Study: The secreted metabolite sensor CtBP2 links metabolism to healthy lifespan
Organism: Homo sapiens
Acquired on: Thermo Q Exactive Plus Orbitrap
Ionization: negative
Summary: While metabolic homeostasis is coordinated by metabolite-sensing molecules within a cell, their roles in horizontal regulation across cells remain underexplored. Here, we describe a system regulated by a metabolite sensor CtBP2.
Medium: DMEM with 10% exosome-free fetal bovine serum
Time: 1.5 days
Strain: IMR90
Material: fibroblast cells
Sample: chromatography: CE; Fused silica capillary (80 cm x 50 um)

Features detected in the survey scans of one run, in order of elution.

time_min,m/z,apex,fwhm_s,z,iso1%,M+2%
3.67,75.561,1.7e4,5,-,-,-
3.67,634.983,8.5e3,4,-,-,-
3.68,76.970,1.6e4,3,-,-,-
3.68,488.877,1.2e4,2,-,-,-
3.68,236.902,8.7e3,3,-,-,-
3.69,108.996,3.1e4,3,-,-,-
3.70,543.169,9.5e4,2,1,12,-
3.70,641.146,5.0e4,2,1,13,-
3.70,717.280,3.7e4,2,-,-,-
3.70,156.078,1.1e4,2,-,-,-
3.70,265.113,9.0e3,2,-,-,-
3.70,132.086,8.9e3,2,-,-,-
3.70,255.107,6.1e3,2,-,-,-
3.70,271.081,1.8e5,2,1,7,-
3.70,445.193,1.2e5,2,-,-,-
3.70,369.058,7.7e4,2,1,5,-
3.70,347.216,7.3e4,2,-,-,-
3.70,467.035,5.5e4,3,1,8,3
3.70,682.015,3.0e4,11,-,-,-
3.70,739.122,1.7e4,2,-,-,-
3.70,293.063,1.3e4,2,-,-,-
3.70,174.101,1.2e4,2,-,-,-
3.70,391.040,6.7e3,3,-,-,-
3.70,269.092,6.6e3,2,-,-,-
3.70,565.151,6.1e3,2,-,-,-
3.71,662.988,1.3e4,3,-,-,-
3.72,76.970,1.5e4,3,-,-,-
3.73,342.143,9.1e3,2,-,-,-
3.73,98.974,6.6e3,2,-,-,-
3.73,229.059,5.0e3,2,-,-,-
3.74,304.188,1.4e4,2,-,-,-
3.74,230.151,8.0e3,2,-,-,-
3.74,440.120,6.1e3,2,-,-,-
3.76,334.879,1.3e4,4,-,-,-
3.76,236.903,1.2e4,4,-,-,-
3.77,432.856,6.1e3,4,-,-,-
3.77,108.996,3.5e4,9,-,-,-
3.78,94.981,4.2e4,14,-,-,-
3.78,76.970,1.7e4,4,-,-,-
3.79,75.562,1.8e4,8,-,-,-
